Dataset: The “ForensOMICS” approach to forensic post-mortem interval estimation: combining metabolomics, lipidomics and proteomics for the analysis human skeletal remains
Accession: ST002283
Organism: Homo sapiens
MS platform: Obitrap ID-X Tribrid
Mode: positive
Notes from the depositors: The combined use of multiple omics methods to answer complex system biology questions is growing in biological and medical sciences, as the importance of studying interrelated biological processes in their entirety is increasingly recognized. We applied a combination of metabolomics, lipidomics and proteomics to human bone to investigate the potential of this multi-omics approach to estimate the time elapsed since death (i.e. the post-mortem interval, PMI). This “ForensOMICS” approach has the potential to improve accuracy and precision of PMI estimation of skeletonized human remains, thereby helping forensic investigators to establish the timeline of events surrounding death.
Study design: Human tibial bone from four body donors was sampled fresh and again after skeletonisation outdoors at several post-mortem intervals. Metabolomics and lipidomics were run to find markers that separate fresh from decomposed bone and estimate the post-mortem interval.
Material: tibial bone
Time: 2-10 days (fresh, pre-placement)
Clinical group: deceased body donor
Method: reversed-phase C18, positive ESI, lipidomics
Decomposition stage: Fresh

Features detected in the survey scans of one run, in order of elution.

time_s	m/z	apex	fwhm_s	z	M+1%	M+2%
35	598.4899	5.2e5	5	1	29	-
35	629.4695	5.0e5	2	2	53	-
35	876.6627	4.9e5	2	-	-	-
35	480.3907	4.9e5	2	-	-	-
35	716.5534	4.9e5	5	1	58	-
35	539.3853	4.8e5	2	-	-	-
35	585.4427	4.8e5	3	1	45	-
35	695.5115	4.8e5	2	-	-	-
35	1052.7673	4.7e5	2	-	-	-
35	772.6159	4.6e5	3	1	52	-
35	665.7978	4.5e5	2	3	73	-
35	800.5618	4.5e5	3	-	-	-
35	1008.7412	4.4e5	3	1	80	-
35	585.4778	4.4e5	3	-	-	-
35	923.6393	4.3e5	3	2	119	-
35	760.5797	4.1e5	3	1	45	-
35	920.6888	4.1e5	3	-	-	-
35	576.4122	4.0e5	2	1	43	83
35	674.5028	4.0e5	2	-	-	-
35	1096.7945	4.0e5	3	1	80	-
35	815.0785	3.9e5	2	-	-	-
35	865.5971	3.9e5	3	2	131	-
35	554.3939	3.9e5	6	-	-	-
35	993.7499	3.9e5	3	-	-	-
35	432.2816	3.8e5	4	-	-	-
35	593.0894	3.8e5	5	-	-	-
35	598.4532	3.7e5	2	-	-	-
35	436.4007	3.7e5	2	-	-	-
35	524.4535	3.6e5	5	-	-	-
35	713.0113	3.6e5	2	-	-	-
35	757.0375	3.6e5	2	-	-	-
35	467.4149	3.6e5	5	-	-	-
35	887.6107	3.6e5	2	2	94	-
35	620.4384	3.5e5	5	1	58	-
35	528.4384	3.5e5	2	-	-	-
35	554.4269	3.4e5	5	1	46	-
35	922.6682	3.4e5	2	-	-	-
35	379.3628	3.4e5	2	-	-	-
35	761.5483	3.4e5	5	-	-	-
35	651.7912	3.3e5	2	-	-	-
35	945.6533	3.3e5	5	2	138	-
35	392.3749	3.3e5	2	-	-	-
35	690.9975	3.1e5	5	-	-	-
35	642.4801	3.1e5	5	1	35	-
35	524.4168	3.0e5	5	-	-	-
35	1140.8208	3.0e5	5	-	-	-
35	762.5530	3.0e5	3	-	-	-
35	684.5633	3.0e5	2	-	-	-
35	864.6262	2.9e5	3	-	-	-
35	409.3731	2.8e5	5	-	-	-
35	637.1160	2.8e5	2	-	-	-
37	519.0438	4.7e5	23	-	-	-
37	568.4019	4.4e5	5	-	-	-
39	519.3783	3.2e5	5	-	-	-
43	902.8177	1.1e6	2	-	-	-
43	663.4560	4.8e5	2	-	-	-
43	379.0154	4.5e5	2	-	-	-
43	680.4804	4.0e5	3	-	-	-
43	708.5133	1.2e6	3	1	43	-
56	708.5136	3.7e5	3	-	-	-
57	598.4902	4.1e5	6	1	43	-
58	378.3595	1.2e6	8	-	-	-
58	466.4116	1.2e6	6	1	26	-
58	792.5644	1.1e6	7	1	6	-
58	578.0799	6.5e5	12	-	-	-
58	822.0734	6.3e5	7	-	-	-
58	364.3434	5.9e5	7	-	-	-
58	749.0396	4.9e5	9	-	-	-
58	621.7716	4.6e5	6	-	-	-
58	836.5901	4.6e5	6	-	-	-
58	816.6421	4.5e5	9	-	-	-
58	866.0995	4.1e5	6	-	-	-
58	651.4570	4.0e5	7	-	-	-
58	480.4272	3.5e5	3	-	-	-
58	554.0607	3.4e5	10	-	-	-
58	483.8797	3.3e5	4	2	39	-
58	491.8773	3.3e5	7	-	-	-
58	733.5525	3.2e5	6	-	-	-
58	646.9714	3.1e5	4	-	-	-
58	597.7525	3.0e5	11	-	-	-
58	728.5900	3.0e5	9	-	-	-
58	757.0373	2.9e5	7	-	-	-
58	695.5123	2.9e5	9	2	59	-
58	968.1681	2.8e5	5	-	-	-
58	923.6391	2.8e5	12	-	-	-
77	835.5868	1.5e6	3	2	89	-
77	422.3856	1.5e6	3	-	-	-
77	510.4376	1.1e6	3	1	33	-
77	466.4115	1.1e6	3	1	35	-
77	857.6004	1.1e6	3	2	86	-
77	584.4745	9.9e5	4	-	-	-
77	628.5006	8.9e5	3	1	32	-
77	554.4639	8.8e5	3	1	31	-
77	814.5775	8.3e5	3	-	-	-
77	904.6944	8.1e5	3	-	-	-
77	1036.7730	7.2e5	3	1	60	-
77	992.7468	6.7e5	4	1	56	-
77	948.7211	6.7e5	4	1	45	-
77	1168.8517	6.1e5	3	-	-	-
77	673.4962	6.1e5	3	-	-	-
